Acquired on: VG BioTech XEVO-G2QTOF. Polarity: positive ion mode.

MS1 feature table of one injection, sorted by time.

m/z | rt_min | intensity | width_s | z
414.222 | 3.78 | 6.1e2 | 1 | -
800.861 | 3.78 | 5.1e2 | 2 | -
253.144 | 3.78 | 1.5e3 | 2 | -
85.028 | 3.78 | 1.3e3 | 3 | -
1014.422 | 3.78 | 1.1e3 | 1 | -
417.179 | 3.78 | 8.7e2 | 1 | -
211.135 | 3.78 | 6.6e2 | 1 | -
501.081 | 3.78 | 5.6e2 | 2 | -
109.028 | 3.78 | 5.1e2 | 4 | -
1408.606 | 3.78 | 4.9e2 | 2 | -
289.164 | 3.78 | 1.3e3 | 3 | -
215.127 | 3.78 | 9.7e2 | 3 | -
235.134 | 3.78 | 8.8e2 | 2 | -
227.128 | 3.78 | 8.2e2 | 3 | -
1236.459 | 3.78 | 6.7e2 | 1 | -
179.106 | 3.78 | 5.0e2 | 1 | -
1315.613 | 3.78 | 5.0e2 | 2 | 1
223.060 | 3.78 | 1.6e3 | 4 | -
619.746 | 3.78 | 1.6e3 | 3 | 1
690.293 | 3.78 | 1.6e3 | 2 | 1
417.171 | 3.78 | 1.3e3 | 4 | -
217.072 | 3.78 | 1.1e3 | 4 | -
657.336 | 3.78 | 7.7e2 | 3 | -
227.131 | 3.78 | 6.9e2 | 1 | -
800.367 | 3.78 | 6.1e2 | 1 | -
174.076 | 3.79 | 1.6e3 | 3 | -
169.049 | 3.79 | 7.2e2 | 2 | -
808.348 | 3.79 | 7.1e2 | 2 | -
1210.012 | 3.79 | 6.7e2 | 2 | -
791.380 | 3.79 | 5.8e2 | 2 | -
813.339 | 3.79 | 5.3e2 | 3 | -
396.195 | 3.79 | 1.1e3 | 1 | -
1012.919 | 3.79 | 9.4e2 | 2 | 2
266.097 | 3.79 | 8.9e2 | 3 | -
1211.526 | 3.79 | 7.8e2 | 2 | -
225.151 | 3.79 | 6.9e2 | 3 | -
155.107 | 3.79 | 6.8e2 | 3 | -
423.152 | 3.79 | 6.5e2 | 1 | -
1211.017 | 3.79 | 1.2e3 | 1 | -
827.332 | 3.79 | 9.2e2 | 4 | -
211.132 | 3.79 | 9.2e2 | 2 | -
1408.132 | 3.79 | 5.7e2 | 1 | -
215.130 | 3.79 | 1.2e3 | 1 | -
815.845 | 3.79 | 6.5e2 | 1 | -
590.195 | 3.79 | 6.0e2 | 1 | -
73.028 | 3.79 | 5.0e2 | 3 | -
557.241 | 3.79 | 1.4e3 | 1 | -
441.253 | 3.79 | 1.1e3 | 4 | -
1236.473 | 3.79 | 7.3e2 | 2 | 1
603.270 | 3.80 | 9.8e2 | 4 | 1
1210.524 | 3.80 | 9.2e2 | 1 | 2
1236.494 | 3.80 | 5.6e2 | 1 | 1
626.303 | 3.80 | 5.2e2 | 0 | -
603.261 | 3.80 | 9.0e2 | 1 | -
449.117 | 3.80 | 6.3e2 | 2 | -
808.861 | 3.80 | 5.8e2 | 1 | -
523.188 | 3.80 | 6.8e2 | 1 | -
503.089 | 3.80 | 6.5e2 | 3 | -
642.299 | 3.80 | 5.1e2 | 3 | -
435.148 | 3.80 | 1.3e3 | 4 | -
381.229 | 3.80 | 8.3e2 | 2 | -
610.303 | 3.80 | 6.3e2 | 2 | -
147.044 | 3.80 | 6.0e2 | 1 | -
422.153 | 3.80 | 5.2e2 | 3 | -
1236.448 | 3.80 | 5.2e2 | 1 | 1
501.091 | 3.80 | 5.9e2 | 3 | -
207.135 | 3.80 | 5.5e2 | 1 | -
449.106 | 3.81 | 1.0e3 | 1 | -
490.173 | 3.81 | 6.0e2 | 1 | -
808.354 | 3.81 | 5.9e2 | 1 | -
219.174 | 3.81 | 1.4e3 | 3 | -
626.285 | 3.81 | 6.6e2 | 1 | -
215.127 | 3.81 | 6.2e2 | 1 | -
205.085 | 3.81 | 5.7e2 | 4 | -
419.170 | 3.81 | 5.3e2 | 1 | -
473.200 | 3.81 | 5.5e2 | 2 | -
201.164 | 3.82 | 1.1e3 | 3 | -
449.110 | 3.82 | 8.8e2 | 2 | -
482.186 | 3.82 | 8.5e2 | 2 | -
137.093 | 3.82 | 5.0e2 | 1 | -
414.164 | 3.82 | 5.2e2 | 3 | -
626.295 | 3.82 | 5.8e2 | 1 | -
381.224 | 3.83 | 5.4e2 | 1 | -
684.268 | 3.83 | 5.2e2 | 2 | -
417.172 | 3.83 | 6.2e2 | 1 | -
654.259 | 3.83 | 6.7e2 | 2 | -
1020.483 | 3.83 | 5.2e2 | 4 | -
592.294 | 3.84 | 1.3e3 | 2 | -
610.299 | 3.84 | 5.1e2 | 1 | -
521.256 | 3.84 | 5.0e2 | 1 | -
110.019 | 3.84 | 5.1e2 | 1 | -
167.107 | 3.84 | 5.1e2 | 3 | -
604.260 | 3.84 | 5.1e2 | 3 | 1
389.217 | 3.85 | 5.0e2 | 1 | -
263.154 | 3.85 | 6.1e2 | 1 | -
567.185 | 3.85 | 1.1e3 | 2 | 1
435.146 | 3.86 | 4.9e2 | 1 | -
135.117 | 3.86 | 7.4e2 | 3 | 1
158.961 | 3.87 | 1.0e3 | 5 | -
259.085 | 3.87 | 6.2e2 | 1 | -
365.135 | 3.87 | 1.5e3 | 3 | -
1018.470 | 3.88 | 1.4e3 | 2 | 1
640.281 | 3.88 | 6.5e2 | 2 | -
139.076 | 3.88 | 5.3e2 | 2 | -
423.204 | 3.88 | 1.0e3 | 2 | -
177.055 | 3.88 | 9.0e2 | 5 | -
453.264 | 3.88 | 8.2e2 | 2 | -
490.172 | 3.88 | 6.3e2 | 2 | -
175.076 | 3.88 | 8.6e2 | 2 | 1
123.081 | 3.89 | 7.0e2 | 2 | -
189.129 | 3.89 | 5.6e2 | 2 | -
1018.490 | 3.89 | 6.0e2 | 1 | -
325.143 | 3.89 | 5.4e2 | 2 | 1
423.211 | 3.90 | 5.7e2 | 1 | -
1234.450 | 3.90 | 7.4e2 | 1 | -
590.280 | 3.90 | 6.5e2 | 1 | -
590.288 | 3.91 | 5.2e2 | 1 | -
227.163 | 3.91 | 6.7e2 | 5 | -
1221.318 | 3.91 | 6.5e2 | 3 | 1
1275.240 | 3.92 | 5.1e2 | 3 | -
182.081 | 3.92 | 7.7e2 | 3 | -
440.246 | 3.92 | 1.4e3 | 2 | -
309.117 | 3.92 | 5.0e2 | 2 | -
110.020 | 3.92 | 5.1e2 | 4 | -
227.167 | 3.93 | 7.6e2 | 1 | -
610.301 | 3.93 | 6.2e2 | 1 | -
295.099 | 3.93 | 5.3e2 | 2 | -
406.205 | 3.93 | 5.5e2 | 3 | -
626.301 | 3.93 | 1.0e3 | 3 | -
610.289 | 3.93 | 6.2e2 | 1 | 1
1275.220 | 3.93 | 5.1e2 | 1 | -
302.039 | 3.93 | 5.7e2 | 2 | -
363.140 | 3.94 | 8.9e2 | 1 | -
610.298 | 3.94 | 6.2e2 | 1 | -
363.145 | 3.94 | 1.2e3 | 3 | -
163.133 | 3.95 | 1.2e3 | 3 | -
370.244 | 3.95 | 1.2e3 | 2 | -
594.283 | 3.95 | 5.5e2 | 2 | -
207.135 | 3.96 | 5.8e2 | 2 | -
315.142 | 3.96 | 1.1e3 | 2 | -
476.192 | 3.96 | 1.2e3 | 3 | -
522.208 | 3.97 | 1.4e3 | 1 | 1
407.293 | 3.97 | 1.2e3 | 3 | -
599.209 | 3.97 | 8.5e2 | 2 | 1
599.221 | 3.97 | 8.8e2 | 1 | -
590.279 | 3.97 | 5.9e2 | 2 | 1
625.285 | 3.97 | 5.1e2 | 1 | -
522.216 | 3.97 | 1.4e3 | 1 | -
426.307 | 3.97 | 5.1e2 | 1 | -
201.166 | 3.97 | 5.0e2 | 1 | -
237.185 | 3.97 | 4.9e2 | 3 | -
139.075 | 3.97 | 9.5e2 | 4 | -
185.081 | 3.97 | 9.4e2 | 3 | -
167.070 | 3.97 | 5.4e2 | 3 | -
947.498 | 3.97 | 5.1e2 | 1 | -
606.275 | 3.98 | 1.0e3 | 5 | 1
504.195 | 3.98 | 5.8e2 | 1 | -
608.282 | 3.98 | 8.9e2 | 1 | -
608.306 | 3.98 | 5.5e2 | 1 | -
605.369 | 3.98 | 8.4e2 | 2 | -
785.434 | 3.98 | 8.2e2 | 2 | -
207.138 | 3.98 | 8.1e2 | 3 | -
329.246 | 3.98 | 9.5e2 | 2 | -
321.145 | 3.98 | 5.0e2 | 1 | -
219.173 | 3.99 | 7.6e2 | 2 | -
339.106 | 3.99 | 6.6e2 | 3 | -
311.233 | 3.99 | 5.3e2 | 1 | -
339.113 | 3.99 | 6.8e2 | 1 | -
173.132 | 3.99 | 6.1e2 | 3 | -
201.163 | 3.99 | 5.6e2 | 1 | -
227.164 | 4.00 | 1.2e3 | 3 | 1
265.159 | 4.00 | 5.1e2 | 1 | -
785.424 | 4.00 | 5.1e2 | 1 | -
182.080 | 4.00 | 7.7e2 | 2 | -
579.207 | 4.00 | 5.2e2 | 3 | -
169.085 | 4.00 | 1.4e3 | 3 | 1
569.241 | 4.00 | 8.4e2 | 1 | -
344.147 | 4.00 | 8.2e2 | 2 | -
321.141 | 4.00 | 5.1e2 | 1 | -
471.281 | 4.00 | 4.9e2 | 1 | -
624.281 | 4.01 | 9.6e2 | 1 | -
206.080 | 4.01 | 7.4e2 | 2 | -
476.226 | 4.01 | 1.5e3 | 3 | -
453.260 | 4.01 | 5.4e2 | 1 | -
314.139 | 4.01 | 6.6e2 | 1 | -
169.087 | 4.01 | 1.3e3 | 2 | -
579.210 | 4.01 | 7.7e2 | 3 | 1
185.084 | 4.01 | 7.7e2 | 1 | -
249.112 | 4.01 | 1.3e3 | 3 | -
476.231 | 4.02 | 8.6e2 | 1 | -
187.095 | 4.02 | 5.2e2 | 1 | -
569.244 | 4.02 | 6.5e2 | 1 | -
688.263 | 4.02 | 5.0e2 | 2 | 1
435.169 | 4.03 | 5.2e2 | 2 | -
469.258 | 4.04 | 5.7e2 | 4 | -
158.002 | 4.05 | 5.2e2 | 5 | -
201.164 | 4.05 | 8.3e2 | 3 | -
753.340 | 4.05 | 7.3e2 | 2 | -
158.961 | 4.05 | 1.1e3 | 9 | -
752.312 | 4.05 | 5.4e2 | 1 | -
